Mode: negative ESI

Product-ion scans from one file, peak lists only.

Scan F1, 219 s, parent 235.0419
m/e            Intensity (%)
44.997         30
59.011         100
61.987         5
71.011         3
73.028         1
79.955         2
80.962         1
87.006         50
96.960         1
121.038        2
122.048        2
147.008        2
177.091        1

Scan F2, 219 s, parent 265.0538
m/e            Intensity (%)
41.996         2
59.013         1
87.007         100
96.955         3

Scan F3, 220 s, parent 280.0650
m/e            Intensity (%)
59.012         5
87.005         100

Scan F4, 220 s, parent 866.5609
m/e            Intensity (%)
85.023         3
87.006         87
239.951        2
253.215        8
674.330        2
688.485        100
688.548        8
693.438        8
726.528        5
727.557        5
738.512        5
740.511        8
756.622        3
764.492        5
764.507        26
786.449        2
792.539        8
804.556        5
820.485        5

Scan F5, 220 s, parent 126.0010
m/e            Intensity (%)
41.998         100
66.001         14
81.952         14

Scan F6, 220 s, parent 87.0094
m/e            Intensity (%)
41.003         100
87.008         6

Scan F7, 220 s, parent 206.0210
m/e            Intensity (%)
41.997         2
59.011         2
79.956         42
86.021         11
94.980         1
124.006        100

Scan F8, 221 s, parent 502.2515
m/e            Intensity (%)
152.991        2
224.031        1
277.211        100
502.249        10

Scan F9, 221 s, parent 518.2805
m/e            Intensity (%)
78.957         1
152.986        1
279.229        100
325.183        5
475.260        1
518.285        5

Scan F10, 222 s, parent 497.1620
m/e            Intensity (%)
59.010         1
99.907         1
144.964        1
152.986        3
152.991        9
171.979        38
172.993        5
192.006        2
257.229        2
269.243        30
283.261        5
296.368        1
301.219        3
304.238        5
417.207        6
468.120        1
479.260        2
497.158        100

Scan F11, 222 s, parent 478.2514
m/e            Intensity (%)
152.993        6
224.025        2
242.040        4
253.215        100
478.250        8

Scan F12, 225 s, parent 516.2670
m/e            Intensity (%)
135.972        10
238.036        10
255.217        12
277.202        24
277.221        100
377.893        10
483.255        12

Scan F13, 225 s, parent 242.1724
m/e            Intensity (%)
41.997         25
57.035         2
59.012         2
61.987         6
63.991         3
179.136        1
181.156        100
184.997        1
198.177        1
198.185        3
224.163        9
225.143        64
242.173        5

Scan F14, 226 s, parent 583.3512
m/e            Intensity (%)
55.013         2
86.997         2
99.005         100
140.070        1
152.991        3
283.276        1
367.184        1
547.233        1

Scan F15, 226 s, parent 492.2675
m/e            Intensity (%)
59.014         14
119.034        6
135.979        14
152.991        28
196.036        6
210.009        7
253.200        7
253.215        44
267.237        14
277.214        7
278.212        22
281.237        100
299.228        7
421.275        6
474.227        7

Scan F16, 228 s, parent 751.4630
m/e            Intensity (%)
96.960         2
253.218        2
257.221        4
269.260        2
277.217        32
289.211        2
301.220        35
302.222        22
408.098        2
425.159        2
439.038        2
467.334        8
473.225        2
473.243        4
669.443        2
688.494        8
688.516        4
723.417        2
733.444        46
749.212        2
751.465        100

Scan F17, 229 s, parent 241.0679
m/e            Intensity (%)
61.987         100
62.984         6
74.991         3
79.956         6
173.858        6
184.002        15
184.027        6
198.084        3
223.037        3
225.021        12

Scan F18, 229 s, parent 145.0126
m/e            Intensity (%)
41.003         65
44.996         32
59.010         100
65.020         27
71.012         65
83.013         27
87.006         32
127.000        27

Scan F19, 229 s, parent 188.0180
m/e            Intensity (%)
41.999         100
59.017         6
72.993         3
83.015         3
87.008         13
99.006         2
115.001        6
127.000        3
145.016        4

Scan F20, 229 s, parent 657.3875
m/e            Intensity (%)
61.987         100
267.224        1
279.229        4
594.396        6
630.365        10
657.388        9

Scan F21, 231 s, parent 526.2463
m/e            Intensity (%)
151.152        3
152.995        11
185.125        2
224.023        5
237.283        2
257.223        23
283.264        5
301.209        100
482.268        2
511.348        2
526.249        73

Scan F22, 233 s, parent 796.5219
m/e            Intensity (%)
61.986         11
233.232        5
255.241        17
279.234        11
282.255        11
285.119        5
321.179        5
339.323        17
440.724        5
518.371        5
666.347        5
695.484        11
712.241        5
714.512        23
734.470        6
744.546        72
746.573        80
760.453        6
760.499        28
793.987        6
796.512        87
796.531        100

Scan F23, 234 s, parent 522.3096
m/e            Intensity (%)
136.961        6
184.015        6
227.133        6
264.015        6
279.254        7
281.239        20
283.257        100
295.090        6
327.210        6
350.134        6
477.207        7
522.310        45

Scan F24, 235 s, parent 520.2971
m/e            Intensity (%)
122.975        3
212.133        3
235.101        3
266.048        3
279.231        9
281.241        100
291.117        3
318.693        3
486.387        3
504.278        9
520.302        49

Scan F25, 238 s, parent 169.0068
m/e            Intensity (%)
41.002         8
59.010         4
59.019         12
64.019         50
65.014         100
89.023         3
91.027         64

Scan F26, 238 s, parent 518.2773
m/e            Intensity (%)
152.991        6
214.048        3
279.226        100
325.142        3
325.177        15
518.284        29

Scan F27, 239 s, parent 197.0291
m/e            Intensity (%)
41.996         100
45.993         5
57.032         5
59.011         65
61.987         68
66.000         2
67.998         8
76.966         10
87.008         16
96.960         10
109.025        2
111.003        13
119.014        27
121.994        31
123.033        10
127.023        5
136.931        5
137.016        10
139.001        26
165.008        2
178.984        8
180.018        8

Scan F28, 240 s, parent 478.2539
m/e            Intensity (%)
152.992        10
224.026        6
242.039        2
253.214        100
282.245        1
478.253        19

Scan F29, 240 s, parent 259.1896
m/e            Intensity (%)
58.004         8
59.012         100
61.984         25
71.992         7
83.046         8
96.957         17
113.089        8
181.082        7
187.072        7
199.171        25

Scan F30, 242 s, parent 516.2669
m/e            Intensity (%)
61.984         4
61.988         17
131.030        3
214.050        4
238.049        13
276.348        4
277.218        100
302.255        8
516.262        37
